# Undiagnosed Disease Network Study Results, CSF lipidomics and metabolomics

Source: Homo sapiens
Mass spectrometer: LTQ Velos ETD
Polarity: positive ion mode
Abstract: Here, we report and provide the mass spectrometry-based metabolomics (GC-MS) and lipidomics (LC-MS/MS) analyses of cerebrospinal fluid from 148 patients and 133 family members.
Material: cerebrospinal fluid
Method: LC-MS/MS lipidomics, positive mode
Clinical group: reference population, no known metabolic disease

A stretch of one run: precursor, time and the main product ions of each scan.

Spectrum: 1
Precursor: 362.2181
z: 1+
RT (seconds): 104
M/Z	int
97.031	70
99.059	174
101.005	66
111.123	59
113.113	93
115.096	49
123.048	64
141.041	75
157.026	150
169.176	70
181.079	61
215.157	69
232.138	43
285.164	62
295.207	53
299.102	68
302.221	93
303.152	74
326.325	61
327.162	178
344.343	314
345.153	999
END

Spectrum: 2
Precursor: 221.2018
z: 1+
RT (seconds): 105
M/Z	int
107.145	28
109.085	78
111.095	31
113.123	128
121.110	42
124.114	24
125.158	43
135.174	39
149.079	32
151.053	28
159.173	23
161.142	247
165.103	46
175.214	289
177.227	110
179.183	146
185.215	20
193.141	123
203.093	999
204.190	131
END

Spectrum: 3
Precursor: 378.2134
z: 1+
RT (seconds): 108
M/Z	int
97.035	127
99.130	176
113.051	204
115.120	185
123.132	111
141.098	126
157.162	213
181.158	65
231.186	60
243.107	58
246.125	62
248.267	118
297.190	74
315.098	147
318.164	130
327.200	58
337.116	52
342.166	62
343.193	220
360.267	562
361.191	412
378.211	999
END

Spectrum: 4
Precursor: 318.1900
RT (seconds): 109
M/Z	int
95.059	54
97.088	110
99.085	168
109.036	58
111.141	26
113.122	70
115.119	56
123.093	35
125.068	24
141.085	30
143.137	21
157.177	270
165.157	27
169.055	98
183.209	51
203.198	25
243.216	82
255.312	21
273.253	21
283.236	75
301.042	999
301.696	23
END

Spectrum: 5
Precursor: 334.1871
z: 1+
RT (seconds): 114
M/Z	int
97.106	371
99.026	174
101.128	292
109.118	162
111.063	179
113.061	326
115.098	213
123.158	190
131.067	101
141.049	105
149.021	189
155.142	111
157.128	233
167.121	156
169.074	298
171.073	430
257.078	118
259.081	91
271.082	98
299.217	202
316.106	290
317.135	999
END

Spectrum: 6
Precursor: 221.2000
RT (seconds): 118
M/Z	int
109.150	50
113.048	67
125.114	99
135.131	25
137.102	29
149.161	68
150.156	20
151.189	52
157.972	27
161.206	206
162.060	42
163.201	137
165.201	89
175.153	246
179.233	237
185.184	55
193.159	60
203.155	999
204.208	32
END

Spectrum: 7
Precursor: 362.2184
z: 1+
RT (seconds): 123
M/Z	int
97.030	94
99.043	167
111.093	71
113.065	122
115.035	62
157.040	52
171.108	46
181.030	63
215.123	44
232.079	85
285.061	63
287.148	47
295.175	62
299.099	54
302.234	79
303.148	78
326.043	62
327.218	168
339.730	147
344.245	254
345.121	999
354.323	52
END

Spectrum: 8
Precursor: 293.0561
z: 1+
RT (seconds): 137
M/Z	int
197.054	400
215.054	999
242.994	145
261.003	984
275.034	546
END

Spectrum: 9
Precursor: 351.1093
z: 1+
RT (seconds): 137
M/Z	int
141.108	142
156.192	79
171.198	339
209.105	97
210.189	781
211.166	455
218.172	106
219.221	139
230.285	62
250.290	119
291.212	112
293.020	529
303.371	62
304.357	125
305.224	219
308.339	94
315.284	109
319.164	124
331.349	144
332.317	466
333.220	999
334.356	172
END

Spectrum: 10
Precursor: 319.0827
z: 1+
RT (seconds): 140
M/Z	int
133.042	362
135.174	85
157.139	131
209.143	93
219.134	114
221.013	365
233.237	112
241.167	352
259.122	166
261.162	259
271.172	181
272.242	176
273.320	294
275.167	237
277.141	146
287.169	428
296.356	174
297.197	102
299.214	133
300.274	540
301.235	999
302.202	515
END

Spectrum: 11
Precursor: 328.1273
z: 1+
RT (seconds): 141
M/Z	int
89.056	202
114.049	205
132.049	48
133.067	806
134.042	463
177.100	264
178.090	331
196.119	56
221.139	141
222.167	216
239.127	49
240.236	161
266.159	89
268.219	44
283.165	290
284.259	120
285.174	32
293.120	188
296.176	44
310.174	422
311.174	999
319.357	85
END

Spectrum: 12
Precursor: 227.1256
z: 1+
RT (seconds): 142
M/Z	int
114.020	999
169.031	54
191.194	22
195.112	30
209.086	124
210.173	28
END

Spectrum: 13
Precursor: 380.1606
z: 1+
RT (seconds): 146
M/Z	int
99.061	61
114.133	125
169.001	69
261.050	73
263.160	83
267.142	218
269.125	62
275.224	79
280.292	73
292.996	618
316.340	89
319.059	88
320.220	198
322.206	124
334.335	81
336.220	104
345.405	105
348.256	431
352.402	66
361.365	198
362.277	999
363.309	352
END

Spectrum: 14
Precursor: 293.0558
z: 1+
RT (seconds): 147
M/Z	int
197.009	446
215.052	999
229.048	24
243.054	137
260.979	998
275.019	577
END

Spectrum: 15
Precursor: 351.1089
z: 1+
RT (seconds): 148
M/Z	int
136.065	180
137.169	129
163.062	77
164.139	77
171.164	100
191.103	56
193.129	86
210.218	511
211.124	248
220.251	53
221.253	77
223.097	50
237.037	999
238.060	918
263.174	59
277.292	63
291.216	183
292.973	162
304.332	131
309.183	57
319.202	113
333.345	278
END

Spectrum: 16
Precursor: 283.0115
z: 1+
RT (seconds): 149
M/Z	int
89.090	550
133.096	999
177.205	714
195.194	124
221.154	132
239.247	195
265.253	160
END

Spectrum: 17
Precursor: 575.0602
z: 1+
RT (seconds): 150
M/Z	int
282.987	926
315.009	999
411.233	29
493.102	62
515.042	40
557.259	28
END

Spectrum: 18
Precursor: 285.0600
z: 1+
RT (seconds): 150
M/Z	int
104.992	855
225.036	999
END

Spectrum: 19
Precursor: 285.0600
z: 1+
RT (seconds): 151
M/Z	int
104.973	285
224.989	999
END

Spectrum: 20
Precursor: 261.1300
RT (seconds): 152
M/Z	int
165.061	37
183.033	960
229.001	999
243.192	38
END

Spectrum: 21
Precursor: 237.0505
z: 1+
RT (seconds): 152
M/Z	int
87.109	53
119.048	274
123.093	32
125.072	20
131.099	29
163.157	88
173.016	104
175.163	23
177.229	48
179.132	106
193.145	33
205.057	999
219.131	453
220.128	51
END

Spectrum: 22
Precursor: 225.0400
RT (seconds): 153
M/Z	int
104.919	44
113.065	81
129.037	47
134.964	210
137.065	115
140.114	98
150.150	231
153.091	45
155.128	78
163.179	70
165.049	832
166.198	82
169.002	125
179.221	738
182.131	52
183.105	140
189.175	106
193.125	372
197.157	336
206.140	277
207.115	999
208.147	182
END

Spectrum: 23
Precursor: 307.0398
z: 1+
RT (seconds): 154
M/Z	int
225.027	999
END

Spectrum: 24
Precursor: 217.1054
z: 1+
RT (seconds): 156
M/Z	int
83.078	164
99.088	47
101.023	76
109.035	59
119.077	70
127.066	62
129.068	81
135.162	69
139.108	56
140.123	94
142.976	53
153.154	211
155.146	669
157.147	97
169.138	41
173.127	854
175.169	91
179.142	47
181.227	49
185.215	148
189.211	44
199.153	999
END

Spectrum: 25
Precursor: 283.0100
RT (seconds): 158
M/Z	int
89.089	520
123.101	35
133.027	922
177.119	999
195.204	152
209.043	71
219.190	43
221.212	84
225.116	49
239.131	155
265.168	372
266.217	49
END

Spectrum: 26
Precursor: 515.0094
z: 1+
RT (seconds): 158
M/Z	int
104.993	332
186.996	999
269.000	488
END

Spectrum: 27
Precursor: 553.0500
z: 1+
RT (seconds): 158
M/Z	int
104.992	555
186.996	753
225.037	999
268.999	61
307.040	983
END

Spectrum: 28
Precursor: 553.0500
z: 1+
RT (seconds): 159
M/Z	int
187.034	123
269.002	999
307.033	56
389.037	822
471.030	616
END

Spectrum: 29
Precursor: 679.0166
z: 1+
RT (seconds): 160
M/Z	int
104.992	116
186.996	485
268.999	999
END

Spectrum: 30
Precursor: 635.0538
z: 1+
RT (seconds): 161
M/Z	int
104.992	173
186.996	456
225.037	447
268.999	169
307.040	999
389.043	41
END

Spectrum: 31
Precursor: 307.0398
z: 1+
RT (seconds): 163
M/Z	int
225.035	999
END

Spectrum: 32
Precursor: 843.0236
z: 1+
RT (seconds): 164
M/Z	int
514.925	142
597.022	33
678.946	999
760.968	384
END

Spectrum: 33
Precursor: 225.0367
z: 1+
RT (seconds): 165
M/Z	int
135.042	20
141.103	12
150.065	43
165.063	5
165.100	30
179.113	23
193.084	24
197.165	7
225.037	999
END

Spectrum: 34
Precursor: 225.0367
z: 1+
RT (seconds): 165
M/Z	int
97.120	29
125.011	47
137.117	101
141.164	91
147.115	122
150.100	999
151.137	38
155.133	115
157.025	39
157.811	30
165.125	367
178.170	27
179.151	111
182.191	34
193.141	303
197.224	112
206.194	164
207.199	635
208.171	124
210.999	26
END

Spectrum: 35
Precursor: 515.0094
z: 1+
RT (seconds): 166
M/Z	int
104.992	326
186.996	999
268.999	467
END

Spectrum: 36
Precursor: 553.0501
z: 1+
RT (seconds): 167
M/Z	int
104.992	544
186.996	750
225.036	999
268.999	56
307.040	957
END

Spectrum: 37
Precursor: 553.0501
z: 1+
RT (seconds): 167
M/Z	int
187.010	131
268.961	999
307.034	56
388.067	37
389.054	819
471.007	682
521.215	23
END

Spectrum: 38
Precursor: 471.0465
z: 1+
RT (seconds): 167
M/Z	int
104.992	55
225.037	999
307.040	348
END

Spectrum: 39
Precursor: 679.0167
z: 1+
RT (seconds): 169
M/Z	int
104.992	115
128.954	20
186.996	481
268.999	999
END

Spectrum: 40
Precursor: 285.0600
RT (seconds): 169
M/Z	int
104.992	807
174.149	98
197.080	24
203.174	50
225.036	999
285.064	36
END

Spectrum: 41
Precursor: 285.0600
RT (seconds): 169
M/Z	int
105.002	239
197.128	25
203.020	108
225.051	999
227.145	34
267.183	25
END

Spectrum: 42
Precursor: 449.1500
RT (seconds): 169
M/Z	int
260.993	48
337.025	344
367.187	20
393.087	999
449.145	127
END

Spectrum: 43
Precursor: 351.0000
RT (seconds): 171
M/Z	int
210.182	69
211.198	28
218.105	23
268.976	999
291.216	58
293.103	38
319.125	104
332.378	52
333.240	130
END

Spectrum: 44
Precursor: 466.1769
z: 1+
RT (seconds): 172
M/Z	int
128.954	251
146.887	27
161.835	26
187.175	26
236.815	28
285.811	30
300.951	26
305.253	23
307.155	32
323.750	27
332.202	26
337.025	271
340.882	62
363.148	43
375.165	23
380.881	49
384.217	34
393.087	999
403.221	38
437.189	34
448.234	26
449.147	76
END

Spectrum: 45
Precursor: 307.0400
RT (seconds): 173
M/Z	int
121.131	38
141.078	33
167.093	979
168.146	51
178.167	50
193.231	70
207.181	57
209.228	94
225.122	322
231.156	34
233.172	83
243.241	81
247.154	197
249.298	101
260.255	57
261.278	265
264.329	44
265.130	66
271.043	95
275.119	581
279.214	37
289.239	999
END

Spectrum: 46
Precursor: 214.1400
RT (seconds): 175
M/Z	int
141.001	5
168.138	10
185.166	14
214.142	999
END

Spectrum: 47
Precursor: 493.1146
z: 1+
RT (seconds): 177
M/Z	int
255.224	108
293.200	129
391.181	486
393.252	256
405.210	198
408.123	131
411.193	335
419.202	145
431.295	124
433.249	541
434.169	189
435.332	388
437.202	461
447.328	111
448.402	123
449.275	117
457.349	236
461.362	302
475.340	999
476.311	162
484.284	155
486.738	139
END

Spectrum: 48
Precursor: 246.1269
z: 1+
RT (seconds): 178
M/Z	int
100.114	37
116.043	42
135.160	63
149.825	44
164.968	86
172.076	36
174.117	140
176.074	46
186.174	45
187.088	33
188.149	67
189.080	81
190.081	105
202.195	46
210.241	78
211.223	37
215.123	62
216.233	33
218.225	232
219.136	135
228.084	622
229.195	999
END

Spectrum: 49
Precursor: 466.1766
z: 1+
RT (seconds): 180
M/Z	int
337.025	196
393.087	999
449.150	102
END

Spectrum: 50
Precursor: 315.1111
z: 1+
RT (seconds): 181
M/Z	int
114.066	169
121.066	224
139.876	121
165.092	144
187.074	212
187.113	553
191.211	163
217.123	477
219.040	313
226.180	163
227.144	311
255.117	274
255.157	407
269.154	146
269.191	353
273.186	232
279.177	164
283.012	515
283.111	256
297.185	999
END

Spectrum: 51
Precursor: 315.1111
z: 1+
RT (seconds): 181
M/Z	int
181.156	71
183.146	47
187.177	126
209.158	60
217.190	131
227.150	85
233.115	55
241.214	53
245.175	90
255.180	297
256.303	67
257.182	60
269.172	215
271.237	63
273.205	137
279.203	172
282.218	80
283.132	141
287.113	179
296.242	65
297.190	999
298.176	180
END

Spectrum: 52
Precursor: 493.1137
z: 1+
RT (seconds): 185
M/Z	int
343.137	127
344.873	144
363.247	133
391.117	963
393.279	119
408.134	166
419.178	163
421.513	170
432.304	154
433.221	441
434.273	202
435.225	383
437.159	501
447.311	182
449.247	161
457.262	330
461.283	218
474.209	409
475.284	999
476.331	172
483.934	156
484.920	150
END

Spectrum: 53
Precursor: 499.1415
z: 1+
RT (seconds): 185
M/Z	int
189.032	150
198.993	139
213.009	195
245.095	213
331.087	51
387.017	305
387.151	21
443.080	999
499.143	118
END

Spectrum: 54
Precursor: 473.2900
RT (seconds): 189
M/Z	int
102.050	44
125.055	25
184.141	45
302.189	82
333.138	183
373.184	999
374.224	31
385.178	31
409.182	36
410.243	21
413.166	37
417.191	77
426.299	183
441.273	20
455.251	95
456.270	51
467.508	25
END

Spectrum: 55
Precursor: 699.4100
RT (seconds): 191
M/Z	int
166.167	44
202.009	212
216.119	508
284.206	932
298.100	844
298.846	50
367.244	52
402.214	251
416.276	125
485.338	790
499.284	999
511.233	50
567.324	310
569.251	58
581.281	396
599.367	763
639.335	131
641.242	43
655.200	45
667.405	57
681.204	122
682.344	74
END

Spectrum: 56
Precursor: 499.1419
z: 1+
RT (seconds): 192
M/Z	int
189.032	230
198.993	189
213.009	46
245.095	311
387.017	323
443.080	999
499.142	88
END

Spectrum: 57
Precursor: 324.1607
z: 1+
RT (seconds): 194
M/Z	int
162.085	18
178.117	17
208.128	59
216.096	22
217.103	37
230.099	16
231.107	66
232.114	88
233.123	40
259.102	90
260.109	198
263.134	207
264.141	23
290.124	24
291.129	782
292.135	122
294.150	127
324.161	999
END

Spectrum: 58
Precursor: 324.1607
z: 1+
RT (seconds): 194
M/Z	int
210.214	30
235.241	28
253.170	29
254.167	47
256.199	27
263.259	222
264.138	99
265.203	43
266.278	45
268.138	44
278.227	36
281.150	64
282.185	36
288.257	68
289.262	36
291.077	999
292.241	230
294.216	87
296.162	58
305.313	61
306.214	490
307.153	243
END

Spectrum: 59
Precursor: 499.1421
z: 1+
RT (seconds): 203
M/Z	int
189.032	241
198.993	198
245.095	342
361.236	26
387.017	319
443.080	999
499.142	90
END

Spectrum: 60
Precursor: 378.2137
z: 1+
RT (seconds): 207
M/Z	int
97.065	849
99.043	625
117.009	774
123.052	324
123.080	523
126.011	361
132.096	526
135.145	373
146.112	926
152.887	366
188.091	367
197.249	412
204.961	369
206.155	999
266.088	374
337.065	357
360.190	468
360.254	466
END

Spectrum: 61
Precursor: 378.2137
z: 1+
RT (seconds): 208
M/Z	int
97.094	185
99.058	183
101.137	86
111.035	103
113.141	158
115.114	146
123.070	157
141.086	99
157.124	106
171.132	99
248.123	146
290.203	118
318.318	157
332.233	215
337.158	95
342.190	180
343.196	262
346.293	841
347.293	78
350.333	82
360.187	999
361.139	797
END

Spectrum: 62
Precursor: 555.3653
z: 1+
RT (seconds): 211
M/Z	int
166.139	51
216.079	156
298.199	781
341.235	210
416.288	26
423.312	999
495.251	30
497.199	29
499.123	27
537.354	24
END

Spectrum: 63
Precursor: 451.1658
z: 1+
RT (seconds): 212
M/Z	int
331.224	36
387.141	527
395.060	999
395.747	29
433.121	469
END
